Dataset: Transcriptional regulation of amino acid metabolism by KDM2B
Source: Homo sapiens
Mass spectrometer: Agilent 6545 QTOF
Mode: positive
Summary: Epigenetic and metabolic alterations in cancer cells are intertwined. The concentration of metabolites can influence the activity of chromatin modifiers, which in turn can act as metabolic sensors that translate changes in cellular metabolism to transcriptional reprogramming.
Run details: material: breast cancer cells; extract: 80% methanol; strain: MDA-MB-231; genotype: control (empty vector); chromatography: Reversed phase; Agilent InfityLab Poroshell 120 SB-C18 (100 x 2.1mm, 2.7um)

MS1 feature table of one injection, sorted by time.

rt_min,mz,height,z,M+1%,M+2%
16.38,359.3146,1.7e5,-,-,-
16.39,353.3510,6.5e5,-,-,-
16.39,459.3939,2.4e5,1,39,-
16.39,276.2157,2.0e5,-,-,-
16.39,356.2783,1.9e5,-,-,-
16.39,160.9529,1.7e5,-,-,-
16.39,209.1893,1.7e5,-,-,-
16.41,352.3045,4.9e5,-,-,-
16.43,290.2676,5.6e5,-,-,-
16.43,393.2259,2.5e5,-,-,-
16.44,268.2456,2.1e5,-,-,-
16.45,297.2412,1.1e6,-,-,-
16.45,258.2416,7.2e5,-,-,-
16.45,403.2314,6.4e5,-,-,-
16.45,314.2681,5.2e5,-,-,-
16.45,312.3250,4.7e5,-,-,-
16.45,136.0614,3.3e5,-,-,-
16.45,97.0650,3.1e5,-,-,-
16.45,342.2989,2.2e5,-,-,-
16.45,282.2784,2.1e5,-,-,-
16.45,182.0287,1.9e5,-,-,-
16.46,311.2569,4.9e5,-,-,-
16.46,339.3456,4.9e5,-,-,-
16.47,235.2046,1.1e6,-,-,-
16.47,396.3308,7.2e5,1,27,-
16.47,330.2623,5.7e5,-,-,-
16.47,517.4611,4.8e5,-,-,-
16.47,373.3654,3.5e5,-,-,-
16.48,295.2259,5.1e5,-,-,-
16.48,678.6937,2.8e5,1,41,-
16.48,152.0083,2.7e5,-,-,-
16.48,485.1215,2.3e5,-,-,-
16.48,217.1943,2.1e5,-,-,-
16.48,207.2101,1.7e5,-,-,-
16.50,528.4669,4.2e5,-,-,-
16.50,257.2102,3.5e5,-,-,-
16.50,130.9625,3.3e5,-,-,-
16.50,200.2003,1.9e5,-,-,-
16.50,139.0750,1.8e5,-,-,-
16.51,226.1791,9.9e5,-,-,-
16.51,302.2678,8.2e5,1,22,-
16.51,440.3578,7.1e5,-,-,-
16.51,328.2143,3.8e5,-,-,-
16.51,317.2873,2.7e5,-,-,-
16.52,263.2358,6.0e5,-,-,-
16.52,95.0857,4.9e5,-,-,-
16.52,198.1847,3.7e5,-,-,-
16.52,259.1896,3.3e5,-,-,-
16.52,301.2152,2.5e5,-,-,-
16.52,169.1330,2.3e5,-,-,-
16.52,182.0230,1.7e5,-,-,-
16.53,243.1946,8.4e5,-,-,-
16.53,209.1528,5.2e5,-,-,-
16.53,118.1226,3.0e5,-,-,-
16.53,331.3018,2.3e5,-,-,-
16.54,780.7252,1.1e6,1,51,18
16.54,484.3836,7.4e5,-,-,-
16.54,211.1686,3.2e5,-,-,-
16.54,488.3580,2.6e5,-,-,-
16.54,173.1319,2.6e5,-,-,-
16.54,163.1475,2.3e5,-,-,-
16.54,181.1581,2.3e5,-,-,-
16.55,242.2107,1.1e6,-,-,-
16.55,572.4851,3.4e5,-,-,-
16.55,193.1583,3.2e5,-,-,-
16.55,130.9873,3.0e5,-,-,-
16.55,300.2890,2.8e5,-,-,-
16.55,334.1849,1.7e5,-,-,-
16.55,408.3087,1.7e5,-,-,-
16.56,440.4084,1.1e6,-,-,-
16.56,339.2060,6.0e5,-,-,-
16.56,278.8875,3.8e5,-,-,-
16.56,386.3258,3.1e5,-,-,-
16.56,232.1900,1.7e5,-,-,-
16.58,255.2313,1.2e6,1,21,-
16.58,468.3072,4.6e5,1,28,-
16.58,237.2207,2.3e5,-,-,-
16.58,200.1638,2.0e5,-,-,-
16.58,399.3454,1.9e5,-,-,-
16.58,153.1383,1.7e5,-,-,-
16.60,505.1434,8.3e5,1,37,-
16.60,118.0861,3.3e5,-,-,-
16.60,487.1540,1.9e5,-,-,-
16.61,136.1116,3.3e5,-,-,-
16.61,269.2469,3.2e5,-,-,-
16.62,298.2733,2.8e5,-,-,-
16.62,616.4613,2.8e5,-,-,-
16.62,962.6312,2.4e5,-,-,-
16.63,227.1996,2.9e5,-,-,-
16.63,293.1737,2.2e5,-,-,-
16.63,317.3035,2.0e5,-,-,-
16.64,329.2104,3.1e5,-,-,-
16.64,396.4028,2.4e5,-,-,-
16.64,182.0286,1.7e5,-,-,-
16.66,660.4870,2.1e5,-,-,-
16.67,358.3668,6.1e5,-,-,-
16.67,310.9134,6.0e5,-,-,-
16.67,221.1892,3.1e5,-,-,-
16.67,200.2001,2.2e5,-,-,-
16.67,167.1064,2.1e5,-,-,-
16.67,371.0999,1.8e5,-,-,-
16.68,327.2631,4.5e5,-,-,-
16.68,235.1687,3.6e5,-,-,-
16.68,938.8521,3.6e5,-,-,-
16.68,571.4875,2.5e5,-,-,-
16.68,90.0916,2.3e5,-,-,-
16.69,362.2893,2.1e5,-,-,-
16.70,494.3220,2.6e5,-,-,-
16.70,83.0859,2.2e5,-,-,-
16.71,288.2522,1.0e6,1,14,-
16.71,225.2208,4.3e5,-,-,-
16.71,239.1271,2.4e5,-,-,-
16.73,253.2152,8.2e5,1,26,-
16.73,314.2681,5.6e5,-,-,-
16.74,396.2410,7.8e5,-,-,-
16.74,325.3204,6.6e5,-,-,-
16.74,370.3311,4.7e5,-,-,-
16.74,361.3123,2.4e5,-,-,-
16.74,200.9451,2.0e5,-,-,-
16.75,255.2311,7.6e5,-,-,-
16.75,939.8551,2.8e5,-,-,-
16.76,223.2053,3.0e5,-,-,-
16.77,308.2940,2.2e5,-,-,-
16.77,94.0653,2.0e5,-,-,-
16.77,312.3250,1.8e5,-,-,-
16.78,952.8674,5.3e5,-,-,-
16.78,169.0854,3.0e5,-,-,-
16.78,211.1799,2.7e5,-,-,-
16.79,272.2572,6.0e5,1,20,-
16.79,519.4584,3.6e5,-,-,-
16.79,298.2732,2.9e5,-,-,-
16.79,372.2398,2.7e5,-,-,-
16.81,339.2051,1.1e6,1,31,-
16.81,327.3361,7.9e5,-,-,-
16.81,136.1117,3.4e5,-,-,-
16.81,91.0392,3.0e5,-,-,-
16.81,167.1539,1.9e5,-,-,-
16.81,200.1638,1.8e5,-,-,-
16.82,402.3740,6.5e5,1,33,-
16.82,953.8719,3.7e5,-,-,-
16.84,396.4077,3.3e5,-,-,-
16.84,369.3823,2.6e5,-,-,-
16.84,169.1330,2.4e5,-,-,-
16.84,415.4132,1.8e5,-,-,-
16.85,383.1396,8.5e5,1,26,-
16.85,374.3440,3.0e5,-,-,-
16.85,400.1672,2.3e5,-,-,-
16.85,399.3655,1.8e5,-,-,-
16.85,709.5979,1.7e5,-,-,-
16.86,274.2731,4.8e5,-,-,-
16.86,127.0724,3.9e5,-,-,-
16.86,331.2479,3.2e5,-,-,-
16.86,97.7308,2.8e5,-,-,-
16.86,322.3180,2.2e5,-,-,-
16.86,843.8553,1.8e5,-,-,-
16.86,138.0910,1.7e5,-,-,-
16.88,355.3677,1.5e6,1,31,-
16.88,675.6744,1.4e6,1,54,13
16.88,438.2637,1.4e6,1,32,-
16.88,130.1588,6.9e5,-,-,-
16.88,395.4046,6.5e5,-,-,-
16.88,136.0613,3.7e5,-,-,-
16.88,278.2680,2.5e5,-,-,-
16.88,943.8689,2.3e5,-,-,-
16.88,592.4954,1.9e5,-,-,-
16.88,261.2418,1.8e5,-,-,-
16.90,586.5095,2.7e5,-,-,-
16.90,130.9626,2.4e5,-,-,-
16.91,283.2734,5.7e5,-,-,-
16.91,454.4417,3.6e5,-,-,-
16.91,341.3498,3.2e5,-,-,-
16.91,94.0415,1.8e5,-,-,-
16.92,367.3674,6.4e5,1,30,-
16.92,373.3765,5.0e5,-,-,-
16.92,381.3828,3.8e5,-,-,-
16.92,293.1740,2.6e5,-,-,-
16.92,750.7492,2.0e5,-,-,-
16.92,386.3257,1.8e5,-,-,-
16.92,239.1270,1.8e5,-,-,-
16.93,344.3147,1.3e6,-,-,-
16.93,321.3146,5.7e5,-,-,-
16.93,185.1644,2.9e5,-,-,-
16.93,410.3899,2.7e5,-,-,-
16.93,494.3220,2.4e5,-,-,-
16.93,322.2948,2.1e5,-,-,-
16.94,326.2682,7.2e5,-,-,-
16.94,810.8209,2.0e5,-,-,-
16.94,483.4571,1.8e5,-,-,-
16.94,188.1284,1.7e5,-,-,-
16.96,353.3509,1.5e6,1,32,-
16.96,388.3930,1.2e6,1,36,-
16.96,458.3252,7.5e5,-,-,-
16.96,330.2087,7.4e5,-,-,-
16.96,396.4013,3.8e5,-,-,-
16.96,572.4857,3.5e5,-,-,-
16.96,502.2923,3.1e5,-,-,-
16.96,558.4692,2.9e5,-,-,-
16.96,263.2360,1.9e5,-,-,-
16.96,133.9597,1.8e5,-,-,-
16.96,323.2056,1.7e5,-,-,-
